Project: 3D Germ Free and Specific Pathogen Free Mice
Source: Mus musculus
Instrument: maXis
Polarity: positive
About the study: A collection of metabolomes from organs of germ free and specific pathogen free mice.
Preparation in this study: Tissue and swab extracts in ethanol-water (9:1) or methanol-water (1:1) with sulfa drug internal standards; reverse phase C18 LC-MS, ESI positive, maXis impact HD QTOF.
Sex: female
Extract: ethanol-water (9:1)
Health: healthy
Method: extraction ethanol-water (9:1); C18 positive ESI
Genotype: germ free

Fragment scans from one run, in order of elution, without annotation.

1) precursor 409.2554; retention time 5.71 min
>10%: 83.0921 117.0784 125.1011 126.0289 147.0831 163.0175 309.1418 335.1493 338.1839 407.2451 409.2529 | <10%: 132.0938 133.0688 134.0934 135.0827 200.0598 211.0105 241.1632 265.0197 311.0881 334.1639 360.2087

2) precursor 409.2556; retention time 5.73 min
>10%: 87.0517 92.9970 119.0915 135.0850 143.0944 157.1080 158.0012 163.0810 172.9558 182.0466 187.1127 188.9553 200.9352 219.9770 224.0376 234.9558 256.1827 257.0679 257.1030 269.0280 302.9797 409.2534

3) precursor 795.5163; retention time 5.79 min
>10%: 409.2542 410.2588 411.2549 | <10%: 104.1276 144.0802 155.1456 158.0434 173.0574 209.1575 311.6732 368.2620 377.3119 380.2172 408.1470 409.3446 484.5224 490.0249 492.2099 516.0554 578.2396 651.6356 704.3799

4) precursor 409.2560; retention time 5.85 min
>10%: 154.9506 409.2555 | <10%: 85.0697 95.0939 98.0789 107.0547 114.0699 143.0875 149.0570 149.0983 180.7912 203.0260 260.0633 269.1355 282.9666 295.1869 299.1963 305.1603 309.1680 320.9011 331.2203 341.2364

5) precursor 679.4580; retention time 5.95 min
>10%: 99.1346 117.0955 184.0780 185.0802 221.0483 270.1048 292.1647 307.0098 352.2174 354.8636 361.1900 380.9662 409.2523 429.2234 483.0015 499.5142 541.0219 549.0023 595.0529 617.1478 674.3202 679.4608

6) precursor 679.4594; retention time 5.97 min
>10%: 129.0637 136.0128 151.0142 164.9365 184.0710 196.0732 247.0857 273.0891 277.9724 295.2340 316.3054 339.2408 344.2163 376.1624 409.2568 447.3291 468.2060 509.1745 545.1663 676.3088 677.3586 679.4562

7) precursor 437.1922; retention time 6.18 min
>10%: 437.1909 | <10%: 119.1023 120.0935 120.1458 162.1051 164.9316 169.0646 175.1192 184.0727 193.8032 201.1014 207.0159 248.0555 263.7849 264.2645 275.8985 300.9933 303.1224 309.0369 423.8006 428.2893 429.1866

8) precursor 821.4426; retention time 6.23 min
>10%: 407.2400 437.1920 437.2444 438.1953 | <10%: 227.1143 408.2393 439.1973 453.1600 454.1702

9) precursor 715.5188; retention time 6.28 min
>10%: 184.0790 335.2182 357.1959 407.2390 512.2528 | <10%: 120.9687 142.9614 197.0993 206.0649 294.2108 325.1596 331.1406 351.2525 353.9662 367.2617 389.2249 400.2116 431.1414 433.2448 522.1986 562.3014 588.0677

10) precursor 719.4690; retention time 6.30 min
>10%: 173.9062 184.0756 195.1062 267.1047 316.8224 323.1838 335.2192 351.7332 363.2136 377.2241 381.2190 386.9183 407.2418 408.2421 408.2822 425.2222 434.2756 437.1898 542.8398 550.0936 590.7556 642.8228

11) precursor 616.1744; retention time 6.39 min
>10%: 557.1614 558.1623 616.1730 | <10%: 102.0649 104.1133 157.1075 172.1276 187.0877 268.0565 270.9150 301.1546 314.1273 335.2203 358.1545 366.1971 373.1606 471.1519 536.8982 556.1635 559.1643 614.1839 614.3546

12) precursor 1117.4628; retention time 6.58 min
>10%: 616.1749 616.3156 617.1766 618.1793 732.4100 | <10%: 104.1175 367.2484 394.2562 498.1956 502.2903 530.1406 581.1024 591.1461 614.1710 615.1889 615.8990 620.7382 634.1953 646.8702 742.8026 764.1534 1016.4935

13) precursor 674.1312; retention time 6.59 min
>10%: 153.0952 184.0774 394.2584 614.1854 615.1871 616.1765 617.1750 618.1898 657.1787 | <10%: 153.1296 307.1805 313.1683 317.1333 354.0366 365.2474 371.1635 376.2474 389.2355 417.2456 521.1739 594.1599 656.1625

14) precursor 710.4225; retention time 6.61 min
>10%: 131.0723 183.8964 184.0759 185.0902 186.0701 290.2890 339.2910 341.2248 375.2073 391.2417 392.2443 411.2016 417.2621 442.3195 478.3323 496.3373 532.3173 591.3350 615.0316 616.0524 649.2390 656.3799

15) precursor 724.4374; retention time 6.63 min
>10%: 184.0758 185.0827 391.2449 497.3435 724.4407 | <10%: 125.0046 127.1180 211.0337 212.1295 232.0824 333.2272 357.2071 358.2122 374.1634 391.3020 392.2417 405.2177 428.8863 437.1883 591.1034 592.4090 670.4006

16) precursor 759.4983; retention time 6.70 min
>10%: 184.0756 391.2440 392.2474 | <10%: 363.2103 389.2275 393.2538 518.3224

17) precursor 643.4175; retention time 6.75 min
>10%: 184.0783 333.2039 334.2061 | <10%: 91.0635 178.0883 185.0812 203.0965 229.1060 233.1282 234.1217 253.9794 272.1769 314.2657 332.1937 335.2227 341.1258 345.1910 404.3497 437.3087 485.1668 547.6436 609.4687

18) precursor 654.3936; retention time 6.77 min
>10%: 184.0772 614.1705 616.1767 617.1744 618.3750 619.3784 | <10%: 98.9922 125.0120 134.0748 186.0770 186.0997 347.1841 347.2223 371.1135 391.2463 496.3513 557.1570 615.1793 615.2576 617.1218 617.3895 634.1940

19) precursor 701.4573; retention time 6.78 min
>10%: 389.2273 391.2433 392.2459 | <10%: 184.0766 365.2333 372.1635 390.2223 393.2494 394.2588 395.2750 423.2806

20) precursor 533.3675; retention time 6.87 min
>10%: 133.1037 140.0747 143.0165 184.0780 203.1199 207.9932 216.1181 275.2067 290.1581 314.2951 325.1927 346.0757 347.2193 357.1495 363.2802 414.7582 419.1664 441.1348 457.0366 472.2431 485.1250 533.3683

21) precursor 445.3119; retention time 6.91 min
>10%: 91.0658 98.9902 114.0676 121.1303 123.1226 125.0045 145.1393 161.0741 166.0643 172.9949 248.0240 270.1179 292.9127 306.1397 337.2011 341.2026 350.1909 389.1223 399.1856 419.1650 443.3776 445.3122

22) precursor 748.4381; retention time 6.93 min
>10%: 184.0757 714.4224 748.4374 | <10%: 83.1175 169.1319 184.1150 185.0809 186.0865 239.1119 257.0808 347.8258 403.3472 421.0921 439.3024 446.0275 522.3528 548.3558 589.4180 712.4266 713.4147 715.4620 746.3782

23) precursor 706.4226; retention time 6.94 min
>10%: 184.0755 379.2868 393.2550 518.2604 | <10%: 120.0870 121.1108 154.0363 163.0760 176.0834 177.1294 209.0747 245.0437 247.2455 255.1466 311.2496 339.3000 351.0102 389.2291 401.2739 447.3467 555.2433 557.1279

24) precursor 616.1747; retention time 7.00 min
>10%: 146.9894 184.0757 301.2121 317.2126 319.2219 320.2271 322.2732 347.2207 435.2691 557.1613 559.2678 616.1730 | <10%: 167.0210 302.2144 321.2349 321.2562 433.2684 436.2629 437.2996 455.2677 558.1650 614.1814

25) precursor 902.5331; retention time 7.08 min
>10%: 184.0760 185.0764 496.3333 509.7439 537.3935 882.5101 900.5144 902.5398 | <10%: 86.1101 125.0071 175.1351 274.1114 314.2756 369.1590 387.2063 398.1968 480.2918 481.1373 549.6633 555.3544 647.3196 884.5339

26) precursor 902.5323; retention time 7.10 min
>10%: 101.1035 117.0976 184.0761 341.3089 365.3459 393.2634 409.1237 560.2184 602.3243 614.1978 614.3407 724.3301 882.4913 885.5435 900.5259 902.5373 | <10%: 138.0067 313.2769 353.2700 550.2136 607.4230 884.5228

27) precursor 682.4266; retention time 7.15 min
>10%: 184.0757 349.2397 359.2092 632.3828 | <10%: 95.0959 117.1040 123.0454 185.0771 212.1176 294.2067 350.2298 351.2777 357.1483 367.2254 369.2662 383.1885 386.1320 389.2101 424.2176 443.2685 462.6780 521.3547

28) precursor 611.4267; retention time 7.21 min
>10%: 105.0751 129.0549 135.1243 165.0057 173.0889 184.0758 185.0737 197.1270 211.8025 240.1735 267.3039 310.1214 313.2710 317.2079 318.2131 339.1919 343.2513 372.1373 389.2325 412.3797 417.2258 438.3083

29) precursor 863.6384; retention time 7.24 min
>10%: 184.0748 185.0820 205.0872 349.2332 350.2381 351.2361 537.3935 538.3987 | <10%: 231.0237 243.0718 314.6783 349.9385 351.3269 432.9178 438.3197 492.3921 650.3289 660.2771 677.4116 776.4466 812.1314 860.6064

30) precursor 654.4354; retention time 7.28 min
>10%: 184.0768 616.1826 617.1904 | <10%: 59.9251 105.9348 129.0777 137.0654 138.0586 140.0844 215.0262 217.0714 317.2080 317.6655 333.2714 357.2261 365.2055 372.2607 396.3165 397.1916 400.3394 413.2408 633.6037

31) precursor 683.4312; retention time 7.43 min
>10%: 56.9743 125.1400 129.9617 147.1311 170.0920 183.0481 184.0754 184.1092 185.0805 293.2868 307.1837 313.1210 339.2810 342.1283 342.3058 373.2384 404.0613 409.2809 462.8062 465.2620 512.3550 683.4309

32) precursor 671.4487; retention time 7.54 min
>10%: 184.0780 347.2207 348.2250 | <10%: 319.2191 345.2471 347.6854 348.2673 349.2322 349.2766 373.2417 426.2276 483.3491 485.3186 611.3253

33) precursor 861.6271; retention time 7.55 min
>10%: 184.0756 185.0839 347.2217 349.2282 537.3961 538.3954 539.3913 | <10%: 95.0904 171.8990 193.1262 262.9113 272.0791 307.0838 343.2297 348.2269 395.2684 470.9384 515.4417 643.4285 679.2815 804.4073 842.5784

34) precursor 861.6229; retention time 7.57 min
>10%: 104.1147 120.9773 163.1520 184.0743 185.0796 188.1310 313.2726 347.2150 348.2217 355.1223 369.3965 488.2980 506.2098 537.3911 537.6323 538.3975 539.3996 805.4312 809.5043 842.5168 856.4294 858.5085

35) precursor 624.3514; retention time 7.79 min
>10%: 99.0461 173.0841 184.0756 186.0806 341.3047 395.3128 396.3082 439.3411 440.3447 441.3513 | <10%: 88.0448 268.3115 307.7981 321.2303 343.2220 354.3007 392.2939 393.2078 441.4342 481.3565 579.3128 622.0284

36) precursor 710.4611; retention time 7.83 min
>10%: 106.0576 111.1278 114.0615 133.0600 135.0876 184.0777 185.0889 207.1051 273.1130 309.1530 344.8263 387.1927 387.2435 399.2027 404.2187 528.1212 531.4017 537.4026 550.4208 570.3649 590.3701 660.4263

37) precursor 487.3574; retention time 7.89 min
>10%: 427.8445 487.3593 | <10%: 155.0144 165.1177 177.1687 179.9737 184.0731 187.0363 192.0442 210.0612 220.9978 243.0278 257.2268 287.1844 291.2376 298.2711 327.3344 328.1297 341.1765 351.2403 426.1275 443.2599

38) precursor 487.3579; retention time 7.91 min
>10%: 90.9894 125.0066 147.0853 148.1141 190.9934 207.1444 487.3578 | <10%: 109.1105 142.9421 151.9168 172.0392 210.9351 222.0482 247.2387 256.2777 351.2469 367.2254 401.1616 428.2148 429.1902 430.3441 445.2293

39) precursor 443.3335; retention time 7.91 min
>10%: 95.0959 113.1057 123.0409 153.0115 184.0754 227.2051 257.1472 288.1251 327.0793 399.0543 443.3332 | <10%: 169.0359 183.1261 208.1670 213.0914 273.0857 322.8795 341.1913 359.1564 368.2546 409.3128 441.2702

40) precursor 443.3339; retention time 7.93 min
>10%: 99.0873 121.1086 184.0758 311.2888 312.0568 354.7369 443.3331 | <10%: 91.0598 129.0595 135.0782 136.0108 242.1801 269.1717 301.1385 311.2497 330.2043 339.2012 345.2726 355.1938 364.1775 365.2062 390.2883

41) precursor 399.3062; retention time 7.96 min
>10%: 97.0736 101.0666 107.0526 119.0972 157.1066 159.0851 164.0981 184.0802 189.0047 190.1706 199.1529 202.1290 213.0658 223.1253 239.9365 245.0376 264.2891 277.2112 292.9098 297.2978 310.3141 399.3105

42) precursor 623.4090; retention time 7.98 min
>10%: 184.0767 185.0817 311.2528 481.3463 | <10%: 113.0700 125.0098 137.1559 158.1062 168.1071 208.1329 212.1033 312.9456 321.7629 323.2408 333.2366 423.7884 439.3354 445.7544 484.3615 490.3736 540.0272 623.4138

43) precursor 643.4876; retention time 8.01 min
>10%: 291.2244 333.2386 334.2421 335.2562 461.3179 | <10%: 107.0895 177.1160 184.0766 201.0675 249.1461 253.8652 273.1254 286.0977 329.2077 333.1689 335.2176 339.2814 343.2332 377.2893 471.3472 495.2540 585.3127

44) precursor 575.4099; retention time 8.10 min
>10%: 118.0934 149.0954 164.9518 183.0346 237.0931 269.1253 377.2618 398.2682 460.2973 516.2227 575.4112 | <10%: 163.1492 181.0499 229.1357 267.2633 291.2240 305.2149 333.2392 335.2494 456.2566 488.1479 555.4013

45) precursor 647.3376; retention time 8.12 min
>10%: 184.0753 291.2279 377.2646 647.3411 | <10%: 98.9921 127.0886 226.9414 247.1449 284.8446 330.1637 331.1758 333.2737 335.2572 351.1993 357.2316 379.2451 461.3318 475.3200 490.3595 495.2932 503.3596 639.2177

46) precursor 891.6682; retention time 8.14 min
>10%: 537.3920 538.3959 539.3982 | <10%: 184.0765

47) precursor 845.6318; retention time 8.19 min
>10%: 184.0762 331.2248 332.2255 537.3942 538.3973 | <10%: 341.3052 491.2682 539.3964 828.5212

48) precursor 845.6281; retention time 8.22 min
>10%: 184.0768 331.2243 332.2270 537.3929 538.3971 539.3947 | <10%: 185.0792 828.5215

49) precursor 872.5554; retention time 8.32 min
>10%: 104.1095 135.1034 157.1254 172.9218 184.0759 185.0795 230.1270 331.2203 333.0020 342.3073 355.1709 355.2260 444.2153 454.7214 510.0499 519.3535 520.2599 537.3909 852.6638 853.5405 870.5496 872.5664

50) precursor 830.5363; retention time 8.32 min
>10%: 184.0764 184.1100 185.0815 339.2834 341.3040 655.5045 815.5512 827.2577 | <10%: 86.0291 211.1028 245.2240 253.1721 268.1646 314.1211 315.1930 423.2360 463.3328 537.3882 625.4573 671.4802 814.5475 828.5409

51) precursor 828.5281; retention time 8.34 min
>10%: 155.0147 184.0769 185.0824 341.3024 537.4046 671.4691 794.5151 | <10%: 86.1047 193.1590 201.1268 306.2790 311.1161 355.2797 371.1642 461.3497 489.3001 636.3672 638.0583 687.4802 689.4891 813.5646 825.5037

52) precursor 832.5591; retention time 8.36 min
>10%: 184.0770 537.3906 671.4788 689.4980 832.5634 | <10%: 173.0866 201.1269 302.8275 303.1320 313.2769 341.2990 342.3201 361.2660 462.4265 478.3345 539.4047 648.4949 673.4884 676.4442 775.4663 812.5483 829.5443

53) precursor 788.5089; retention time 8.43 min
>10%: 86.1121 124.0551 140.0693 153.1321 155.0963 158.0811 184.0759 263.1718 275.1626 313.2715 329.1932 371.1635 405.2372 425.3204 489.3614 537.3884 604.5343 615.5144 645.4807 768.5339 770.5331 785.0604

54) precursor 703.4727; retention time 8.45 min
>10%: 184.0752 373.2125 391.2462 703.4703 | <10%: 86.1046 104.1125 125.0048 149.0977 167.0338 183.0669 185.0782 189.0589 265.1390 329.3588 336.2269 339.2956 371.2629 374.2094 376.1584 537.4011 549.4118 701.4482

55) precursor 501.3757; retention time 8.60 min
>10%: 183.1316 200.9463 204.0663 230.9268 240.8267 282.1206 295.1829 436.9842 501.3742 | <10%: 142.9469 216.1346 229.2021 241.0983 254.9051 295.1248 328.6920 339.0690 339.2630 362.9262 403.2697 411.3183 433.7408

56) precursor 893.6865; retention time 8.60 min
>10%: 87.1054 117.0977 171.0995 184.0772 186.0754 311.1931 330.1821 336.0013 338.1545 341.3064 375.2869 378.3076 379.2339 382.8114 446.1823 481.4519 508.7711 537.3907 538.3976 539.3990 632.1616 671.4379

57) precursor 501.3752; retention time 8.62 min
>10%: 102.0050 107.0566 175.1554 181.0957 189.1603 190.0636 194.1188 207.1934 234.0061 321.2817 333.1328 333.2392 357.2608 387.1996 389.1853 423.3344 501.3751 | <10%: 194.0801 377.2007 378.1588 498.3247 499.0350

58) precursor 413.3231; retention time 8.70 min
>10%: 79.0621 80.9537 109.1106 125.0090 125.1024 128.1172 141.0899 149.1345 173.1412 177.1214 184.0771 209.0430 221.0958 229.0459 327.1696 374.7839 413.3240 | <10%: 107.0936 181.0850 212.8277 311.0776 317.0663

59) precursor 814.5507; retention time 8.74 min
>10%: 184.0756 185.0805 299.3130 339.2922 537.3936 538.3936 656.5048 657.5063 814.5589 | <10%: 98.9884 108.0978 158.1788 187.0775 299.1755 303.6931 334.2441 399.0591 404.3540 533.3181 653.4789 674.5226 812.3298

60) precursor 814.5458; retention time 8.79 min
>10%: 184.0762 185.0778 300.2056 | <10%: 147.0833 173.0319 190.1323 195.1091 218.2207 228.1806 231.1448 339.2881 340.2947 341.3044 342.2469 399.0792 537.3979 559.2700 656.5015 675.5157 677.5208 794.5400 812.5398

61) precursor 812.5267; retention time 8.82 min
>10%: 184.0766 637.4765 657.5021 | <10%: 70.0695 83.0812 132.0253 185.0806 233.9270 247.2433 313.2726 315.2036 361.2544 392.2854 404.7413 559.7675 610.3570 656.5071 671.4785 672.4885 675.5076 809.5268 812.5377

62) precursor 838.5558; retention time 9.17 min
>10%: 146.9836 184.0763 205.8905 327.2227 537.3939 537.4407 538.4018 584.3319 653.4691 655.4939 656.5032 656.5782 657.4990 777.4673 778.4601 778.4986 779.4327 779.4763 780.3333 780.4734 836.5416 838.5513

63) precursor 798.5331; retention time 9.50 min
>10%: 135.1196 140.0129 142.0287 147.1265 169.2119 184.0762 193.1976 251.1645 267.2799 300.1111 307.2921 366.4072 417.3230 424.7259 501.3065 615.4585 638.4817 639.4894 655.4838 749.2749 778.5133 796.5314
